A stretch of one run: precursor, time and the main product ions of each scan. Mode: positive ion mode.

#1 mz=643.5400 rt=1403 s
|ProductMz|INTENSITY|
|:---|:---|
|348.2747|5|
|378.2984|14|
|445.4418|8|
|460.4424|46|
|475.3347|11|
|489.4770|4|
|490.4573|25|
|501.5154|4|
|504.4360|12|
|516.4944|3|
|530.5505|6|
|531.4601|100|
|532.4219|5|
|557.5024|49|
|558.4974|5|
|570.5504|7|
|587.5048|12|
|613.5601|18|
|615.6060|22|
|625.6137|5|

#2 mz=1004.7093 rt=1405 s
|ProductMz|INTENSITY|
|:---|:---|
|309.3276|63|
|335.3122|4|
|353.3055|9|
|441.3537|8|
|679.5711|4|
|987.7620|100|

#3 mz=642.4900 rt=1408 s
|ProductMz|INTENSITY|
|:---|:---|
|377.3158|4|
|445.4104|13|
|457.4277|6|
|459.4598|5|
|475.5080|5|
|488.4778|14|
|489.4720|100|
|490.4605|7|
|526.5378|12|
|530.4689|39|
|555.5639|8|
|556.5222|31|
|557.5450|70|
|569.5395|88|
|570.5637|9|
|586.5353|16|
|596.6342|8|
|612.5389|58|
|614.4664|8|
|624.5563|29|
|625.5614|6|
|627.5865|20|

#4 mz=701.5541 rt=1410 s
|ProductMz|INTENSITY|
|:---|:---|
|184.1346|8|
|588.6365|20|
|589.6112|31|
|590.6422|9|
|603.6970|10|
|615.6437|9|
|616.4396|9|
|625.5450|7|
|627.7085|6|
|638.6708|16|
|640.5140|15|
|641.5935|42|
|642.7452|20|
|643.6253|100|
|644.5806|11|
|645.4503|12|
|656.5831|14|
|665.6662|30|
|669.5194|14|
|674.9163|10|
|683.6099|54|
|684.5101|25|

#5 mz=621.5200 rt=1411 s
|ProductMz|INTENSITY|
|:---|:---|
|241.1405|16|
|242.1443|10|
|243.1448|3|
|353.2656|10|
|354.2687|17|
|355.2711|7|
|395.2636|16|
|396.2672|46|
|397.2698|35|
|465.3912|3|
|466.3933|12|
|467.3965|15|
|507.3867|4|
|508.3924|34|
|509.3957|73|
|565.2065|4|
|621.5215|100|

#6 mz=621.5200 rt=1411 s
|ProductMz|INTENSITY|
|:---|:---|
|395.3055|9|
|396.3373|23|
|397.3128|20|
|466.4879|4|
|467.5367|4|
|507.5040|7|
|508.4759|51|
|509.4661|100|
|510.1202|7|
|603.5269|7|

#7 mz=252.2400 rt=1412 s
|ProductMz|INTENSITY|
|:---|:---|
|138.1430|30|
|140.1778|18|
|153.1526|26|
|155.1566|4|
|180.1861|100|
|195.2239|11|
|234.0768|3|

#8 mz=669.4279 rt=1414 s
|ProductMz|INTENSITY|
|:---|:---|
|102.0914|13|
|171.1378|85|
|172.1414|24|
|181.0262|13|
|184.1698|16|
|199.1693|73|
|200.1727|33|
|331.1300|38|
|369.1823|100|
|377.0905|17|
|387.1933|52|
|433.1533|80|
|517.8582|7|
|518.3607|7|
|527.1948|17|
|537.4143|7|
|557.2070|7|
|583.2577|99|
|613.2697|54|
|618.9041|8|
|621.3103|8|
|639.3201|75|

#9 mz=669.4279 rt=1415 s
|ProductMz|INTENSITY|
|:---|:---|
|171.1677|7|
|199.1128|13|
|200.1315|5|
|369.2782|8|
|433.2438|7|
|475.4421|41|
|508.4107|5|
|517.7765|18|
|518.5670|9|
|557.4465|5|
|571.5930|5|
|583.3532|14|
|595.6870|7|
|609.4615|14|
|610.5217|7|
|611.4849|11|
|613.3182|100|
|619.1428|4|
|639.3916|99|
|651.6030|21|
|652.4645|5|
|653.5651|5|

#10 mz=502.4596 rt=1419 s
|ProductMz|INTENSITY|
|:---|:---|
|140.0916|7|
|251.2150|4|
|363.3501|46|
|390.3687|100|
|391.0797|5|

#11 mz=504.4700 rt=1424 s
|ProductMz|INTENSITY|
|:---|:---|
|140.1411|7|
|364.4331|40|
|365.4066|4|
|391.4022|100|
|392.3538|9|

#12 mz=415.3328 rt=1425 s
|ProductMz|INTENSITY|
|:---|:---|
|149.0562|4|
|247.2047|6|
|289.1712|7|
|293.2390|5|
|313.1831|4|
|327.3281|4|
|331.3283|4|
|352.3459|5|
|355.2794|8|
|356.3084|5|
|357.3272|10|
|359.2641|68|
|369.4214|9|
|370.4396|7|
|373.3667|5|
|379.3688|12|
|380.3498|5|
|384.4653|7|
|396.3960|24|
|397.3441|100|
|398.3431|75|
|399.3410|11|

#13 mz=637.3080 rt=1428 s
|ProductMz|INTENSITY|
|:---|:---|
|337.0239|6|
|393.0863|15|
|469.1174|5|
|525.1806|40|
|581.2423|100|
|637.3052|14|

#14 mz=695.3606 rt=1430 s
|ProductMz|INTENSITY|
|:---|:---|
|102.1277|100|
|122.8454|11|
|184.0734|55|
|193.1562|12|
|277.2169|25|
|283.2679|12|
|309.2752|17|
|316.7805|11|
|369.1837|31|
|403.2055|52|
|459.2683|23|
|473.6894|10|
|555.3220|29|
|596.0527|11|
|611.3888|47|
|639.3817|23|
|641.8240|12|
|647.7073|15|

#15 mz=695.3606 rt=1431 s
|ProductMz|INTENSITY|
|:---|:---|
|311.3789|25|
|510.5250|16|
|580.6852|17|
|582.4930|11|
|583.4608|14|
|593.5183|21|
|594.5505|16|
|597.5894|20|
|611.5417|34|
|619.4919|17|
|632.5894|19|
|635.6434|33|
|636.6005|12|
|637.6080|44|
|638.5087|26|
|639.4611|100|
|660.7076|12|
|663.5991|11|
|676.5477|14|
|677.5384|79|
|678.5406|62|
|687.1641|44|

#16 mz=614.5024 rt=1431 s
|ProductMz|INTENSITY|
|:---|:---|
|140.1433|42|
|273.1819|6|
|330.2398|8|
|363.2736|5|
|427.3055|44|
|442.3653|10|
|460.4129|15|
|475.3991|19|
|484.3632|22|
|501.4148|8|
|502.3621|7|
|502.4169|15|
|539.4310|4|
|581.4650|15|
|596.4880|100|

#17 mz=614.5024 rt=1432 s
|ProductMz|INTENSITY|
|:---|:---|
|460.4587|4|
|475.4923|11|
|501.5348|4|
|502.4683|44|
|596.5906|100|
|597.5018|8|

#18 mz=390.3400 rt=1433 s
|ProductMz|INTENSITY|
|:---|:---|
|112.0731|8|
|123.1578|6|
|140.1228|44|
|167.2174|8|
|168.1445|17|
|169.0959|6|
|223.1834|6|
|232.1249|6|
|251.2092|50|
|277.2154|61|
|306.2133|100|
|307.1759|19|
|317.2302|7|
|327.2965|6|
|332.3810|8|
|334.3642|19|
|336.3330|46|
|344.3275|6|
|345.3590|12|
|362.3510|15|
|372.3534|78|
|373.2875|27|

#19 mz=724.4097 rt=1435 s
|ProductMz|INTENSITY|
|:---|:---|
|233.1547|14|
|345.2692|15|
|480.1511|11|
|534.6371|17|
|590.8484|28|
|605.1025|11|
|617.5690|15|
|625.5309|18|
|628.5883|13|
|637.3735|100|
|638.3736|61|
|639.4329|34|
|663.7461|44|
|664.5222|23|
|666.6578|16|
|674.6034|17|
|689.5520|38|
|690.8671|14|
|692.7277|26|
|705.9968|60|
|706.7742|65|
|707.6332|35|

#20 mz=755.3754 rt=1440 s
|ProductMz|INTENSITY|
|:---|:---|
|283.2729|17|
|284.2741|10|
|737.7222|13|
|738.6345|100|
|739.5151|5|

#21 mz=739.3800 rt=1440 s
|ProductMz|INTENSITY|
|:---|:---|
|198.9750|10|
|284.2281|22|
|311.3686|30|
|421.4878|11|
|599.5653|10|
|607.6758|11|
|637.3994|10|
|638.4359|47|
|639.3325|24|
|640.4647|18|
|663.5278|10|
|665.6620|9|
|677.9554|14|
|679.5298|12|
|683.6135|14|
|698.5059|10|
|707.8679|12|
|720.6372|13|
|721.6737|75|
|722.6771|100|
|724.7427|9|
|731.1615|30|

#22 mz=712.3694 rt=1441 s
|ProductMz|INTENSITY|
|:---|:---|
|259.2280|8|
|283.2632|14|
|284.2375|16|
|385.2554|8|
|394.1904|5|
|433.2736|11|
|527.4542|10|
|571.2943|6|
|583.4098|25|
|610.5562|6|
|611.5181|6|
|637.3529|100|
|638.4132|78|
|639.4370|29|
|649.2419|7|
|651.5994|5|
|652.7096|6|
|656.4587|11|
|677.7313|7|
|693.9318|6|
|694.5989|35|
|695.6099|27|

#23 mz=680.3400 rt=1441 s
|ProductMz|INTENSITY|
|:---|:---|
|90.0230|6|
|99.9119|4|
|139.8304|4|
|142.8882|4|
|184.0735|41|
|185.0764|9|
|186.0786|6|
|224.0937|4|
|388.4511|5|
|435.0214|4|
|446.1955|5|
|525.1831|23|
|581.2431|100|
|588.8696|4|
|622.3127|21|
|637.3015|24|
|671.6650|5|

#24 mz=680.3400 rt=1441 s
|ProductMz|INTENSITY|
|:---|:---|
|495.5090|10|
|621.4351|13|
|622.4566|30|
|637.3339|100|
|661.8265|5|
|662.5131|38|
|663.6459|4|

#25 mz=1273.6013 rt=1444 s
|ProductMz|INTENSITY|
|:---|:---|
|525.2782|14|
|581.3411|37|
|637.4013|100|
|638.4649|4|

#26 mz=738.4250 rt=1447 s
|ProductMz|INTENSITY|
|:---|:---|
|283.2360|38|
|405.4859|5|
|441.9647|7|
|532.7196|7|
|578.4755|5|
|617.5428|8|
|637.3842|100|
|638.3768|39|
|639.4785|99|
|640.3401|10|
|660.4080|5|
|678.9734|12|
|682.5371|8|
|692.7893|6|
|693.7009|24|
|697.4764|7|
|702.7220|6|
|704.6404|5|
|708.8951|7|
|720.6486|28|
|721.5990|8|
|729.2114|5|

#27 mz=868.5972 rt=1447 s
|ProductMz|INTENSITY|
|:---|:---|
|309.2749|42|
|851.0378|10|
|851.6779|100|

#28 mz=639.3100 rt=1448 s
|ProductMz|INTENSITY|
|:---|:---|
|338.0263|3|
|393.0858|4|
|394.0893|8|
|395.0918|6|
|526.1829|16|
|527.1862|30|
|582.2457|22|
|583.2489|100|
|639.3115|17|

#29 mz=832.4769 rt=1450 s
|ProductMz|INTENSITY|
|:---|:---|
|195.1443|26|
|196.1620|100|
|265.0280|14|
|281.0943|19|
|355.1741|32|
|417.4031|8|
|429.2065|10|
|503.1086|7|
|633.5021|10|
|659.3217|37|
|690.6218|12|
|691.9465|17|
|719.6642|17|
|720.6741|22|
|746.6901|16|
|759.3608|7|
|760.5225|12|
|797.7610|13|
|798.8679|8|
|800.6104|10|
|814.8027|43|
|815.5562|9|

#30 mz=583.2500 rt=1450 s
|ProductMz|INTENSITY|
|:---|:---|
|337.0238|10|
|338.0273|7|
|393.0864|17|
|394.0898|23|
|395.0918|7|
|469.1179|4|
|470.1215|11|
|471.1246|3|
|525.1811|15|
|526.1841|98|
|527.1866|39|
|583.2496|100|

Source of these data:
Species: Homo sapiens
Acquired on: LTQ Orbitrap Velos
Run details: treatment: mock infection; material: primary human airway epithelial cells; time: 36 h; method: lipidomics LC-MS/MS positive mode, HSS T3 column, LTQ Orbitrap Velos
Data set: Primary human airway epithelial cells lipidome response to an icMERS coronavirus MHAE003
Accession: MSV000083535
